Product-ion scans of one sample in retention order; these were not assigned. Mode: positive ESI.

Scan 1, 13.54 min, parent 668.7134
244.053(38.7%)|259.866(43.3%)|283.174(60.2%)|287.022(78.8%)|299.110(47.0%)
311.032(51.1%)|311.241(67.2%)|334.986(53.4%)|381.147(38.3%)|389.028(51.4%)
421.772(97.3%)|471.179(84.5%)|473.147(39.2%)|533.678(50.4%)|544.335(50.5%)
546.877(35.4%)|578.334(38.5%)|585.268(73.1%)|587.157(100.0%)|599.866(58.3%)
621.227(48.3%)|633.461(68.8%)

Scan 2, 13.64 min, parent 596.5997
167.897(39.6%)|177.022(31.8%)|221.150(37.1%)|242.053(40.2%)|264.928(74.1%)
285.082(56.8%)|311.086(46.4%)|313.060(100.0%)|325.992(74.5%)|328.920(92.2%)
338.740(51.6%)|352.897(30.2%)|382.772(60.2%)|390.928(47.9%)|523.207(62.2%)
529.960(25.3%)|533.711(62.7%)|537.253(54.0%)|565.335(26.9%)|577.313(34.2%)
579.196(54.0%)|594.385(28.6%)

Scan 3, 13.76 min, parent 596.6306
300.053(83.7%)|311.162(100.0%)|315.115(38.0%)|341.210(51.4%)|403.960(69.7%)
414.991(36.6%)|425.147(44.9%)|426.179(43.8%)|451.084(36.2%)|455.241(35.3%)
479.242(47.0%)|491.117(37.8%)|494.897(70.4%)|512.993(82.0%)|515.164(75.8%)
516.022(65.3%)|529.397(65.9%)|535.149(61.1%)|539.303(66.1%)|550.428(36.9%)
551.272(40.8%)|561.365(44.1%)

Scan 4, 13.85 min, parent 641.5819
275.084(38.7%)|283.054(79.7%)|284.211(37.8%)|307.022(37.4%)|331.010(63.5%)
342.149(70.0%)|396.959(37.3%)|449.068(37.9%)|450.147(38.1%)|507.252(36.6%)
555.491(38.2%)|565.444(73.6%)|567.459(43.8%)|579.241(54.8%)|583.320(88.0%)
587.428(35.9%)|597.500(47.7%)|613.366(36.5%)|622.403(85.8%)|623.180(78.5%)
623.432(100.0%)|624.124(39.1%)

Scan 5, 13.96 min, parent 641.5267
315.834(5.5%)|333.928(4.5%)|341.080(15.7%)|342.178(4.3%)|370.960(13.4%)
384.949(4.1%)|389.022(4.3%)|429.022(4.7%)|492.367(11.6%)|503.147(6.3%)
535.085(5.0%)|537.397(4.1%)|581.320(4.4%)|605.155(7.1%)|621.868(5.6%)
622.798(8.1%)|623.370(100.0%)|624.414(54.1%)|625.214(9.5%)

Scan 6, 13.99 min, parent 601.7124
244.990(23.0%)|253.114(22.2%)|327.022(43.3%)|363.022(48.3%)|414.961(35.6%)
467.052(22.2%)|475.116(28.4%)|486.085(22.4%)|500.116(22.2%)|504.678(38.4%)
506.428(37.6%)|517.086(39.0%)|518.150(41.5%)|518.375(26.2%)|519.031(48.6%)
521.210(24.3%)|527.428(31.6%)|544.342(25.9%)|555.085(35.7%)|562.522(43.3%)
583.249(100.0%)|584.241(23.2%)

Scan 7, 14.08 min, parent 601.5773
203.053(65.3%)|256.834(37.2%)|290.931(34.6%)|295.022(45.5%)|297.897(64.5%)
304.966(49.8%)|369.990(43.9%)|385.959(40.5%)|464.116(55.7%)|492.545(48.8%)
507.459(100.0%)|521.087(54.2%)|522.422(38.3%)|526.210(48.3%)|544.028(36.7%)
545.239(46.9%)|556.352(91.7%)|566.678(56.9%)|571.301(52.4%)|583.360(72.2%)
584.303(43.1%)|585.210(76.0%)

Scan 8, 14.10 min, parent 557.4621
217.928(47.6%)|248.835(19.2%)|265.021(28.1%)|283.143(59.2%)|303.991(84.6%)
313.115(26.7%)|371.039(51.0%)|384.397(22.1%)|427.084(26.2%)|429.961(52.5%)
470.709(51.8%)|475.115(18.6%)|490.178(19.9%)|496.272(23.2%)|499.116(54.1%)
503.367(32.2%)|513.178(20.5%)|538.290(100.0%)|539.055(30.8%)|539.334(37.1%)
540.148(86.2%)|541.209(56.1%)

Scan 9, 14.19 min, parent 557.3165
229.053(26.2%)|234.928(41.9%)|235.990(23.2%)|283.192(100.0%)|293.115(30.5%)
299.147(25.7%)|301.147(38.2%)|312.084(84.3%)|370.991(61.1%)|416.897(43.8%)
423.147(29.9%)|424.147(37.9%)|474.272(20.4%)|475.147(29.8%)|475.897(64.9%)
494.294(68.1%)|509.271(26.9%)|511.178(64.4%)|521.084(28.2%)|539.240(90.7%)
540.207(37.7%)|555.589(37.4%)

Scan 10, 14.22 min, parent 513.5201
174.803(29.9%)|204.053(66.1%)|220.928(18.4%)|224.053(41.8%)|282.084(19.1%)
284.928(18.1%)|300.897(100.0%)|308.897(26.4%)|310.991(19.3%)|329.927(17.1%)
334.147(27.5%)|385.084(36.0%)|386.148(16.2%)|401.084(32.8%)|444.053(18.7%)
457.179(18.0%)|466.991(21.1%)|468.428(75.7%)|485.178(41.2%)|491.365(30.5%)
497.027(48.9%)|511.179(39.8%)

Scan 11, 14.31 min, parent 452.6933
137.927(4.4%)|184.115(25.5%)|224.834(10.7%)|239.021(5.3%)|310.365(5.5%)
311.185(6.3%)|312.244(100.0%)|313.149(26.5%)|406.965(5.7%)|410.209(10.6%)
434.148(5.1%)|435.069(10.7%)|435.679(4.4%)|437.178(5.8%)

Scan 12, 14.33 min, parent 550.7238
163.022(21.0%)|207.928(24.1%)|217.991(22.7%)|232.991(22.1%)|246.053(42.7%)
262.022(29.8%)|298.076(83.4%)|298.308(100.0%)|299.055(20.8%)|299.275(43.4%)
300.334(32.9%)|311.147(42.1%)|351.022(19.2%)|375.084(24.3%)|433.066(44.4%)
464.991(31.4%)|479.211(35.4%)|489.240(18.9%)|505.053(18.7%)|507.203(35.0%)
535.303(41.7%)|540.565(57.6%)

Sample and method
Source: Fungi
Instrument: amaZon X
Preparation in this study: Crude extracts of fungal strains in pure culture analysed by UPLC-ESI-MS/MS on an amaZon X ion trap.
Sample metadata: method: UPLC-ESI-MS/MS, amaZon X; material: crude extract of pure fungal culture; setting: root endosphere isolate
Data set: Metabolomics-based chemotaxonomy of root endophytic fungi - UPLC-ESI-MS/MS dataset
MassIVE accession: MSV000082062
